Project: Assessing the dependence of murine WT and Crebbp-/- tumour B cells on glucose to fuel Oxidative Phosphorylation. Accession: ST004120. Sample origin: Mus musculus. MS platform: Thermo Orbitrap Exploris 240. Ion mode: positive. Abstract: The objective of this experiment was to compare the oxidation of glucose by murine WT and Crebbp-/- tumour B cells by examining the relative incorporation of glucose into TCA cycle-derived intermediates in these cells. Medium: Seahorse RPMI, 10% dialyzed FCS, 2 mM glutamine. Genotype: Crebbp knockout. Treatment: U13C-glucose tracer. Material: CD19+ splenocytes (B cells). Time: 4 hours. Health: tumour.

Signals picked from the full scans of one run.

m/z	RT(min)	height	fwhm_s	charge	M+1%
370.186	2.48	9.4e4	19	-	-
426.358	2.48	9.2e4	7	-	-
215.128	2.48	8.9e4	15	-	-
686.201	2.48	8.8e4	28	-	-
226.159	2.48	8.5e4	27	-	-
82.053	2.48	8.2e4	26	-	-
408.369	2.48	8.0e4	26	-	-
198.128	2.48	7.8e4	31	-	-
424.364	2.48	7.5e4	35	-	-
267.174	2.48	5.9e4	43	-	-
272.258	2.48	5.8e4	8	-	-
414.260	2.48	5.8e4	7	-	-
317.186	2.48	5.6e4	17	-	-
361.176	2.48	5.5e4	16	-	-
256.175	2.48	5.2e4	11	-	-
405.223	2.48	5.2e4	24	-	-
432.280	2.48	4.7e4	9	-	-
285.206	2.48	4.7e4	30	-	-
536.166	2.50	6.0e5	16	1	45
249.206	2.50	4.1e5	24	-	-
130.086	2.50	2.9e5	7	-	-
162.104	2.50	9.4e4	6	-	-
380.337	2.50	8.9e4	17	-	-
238.092	2.50	8.8e4	115	-	-
230.118	2.50	7.0e4	18	-	-
272.222	2.50	5.1e4	41	-	-
267.232	2.50	4.8e4	39	-	-
718.539	2.50	4.7e4	28	-	-
244.191	2.52	6.3e5	5	-	-
365.207	2.52	5.6e5	33	-	-
226.180	2.52	5.4e5	5	-	-
735.460	2.52	4.8e5	5	-	-
546.354	2.52	4.5e5	5	-	-
123.092	2.52	4.1e5	7	-	-
336.181	2.52	3.3e5	16	-	-
195.123	2.52	3.0e5	11	-	-
384.221	2.52	2.5e5	71	-	-
288.144	2.52	1.8e5	17	-	-
332.186	2.52	1.8e5	69	-	-
221.170	2.52	1.6e5	5	-	-
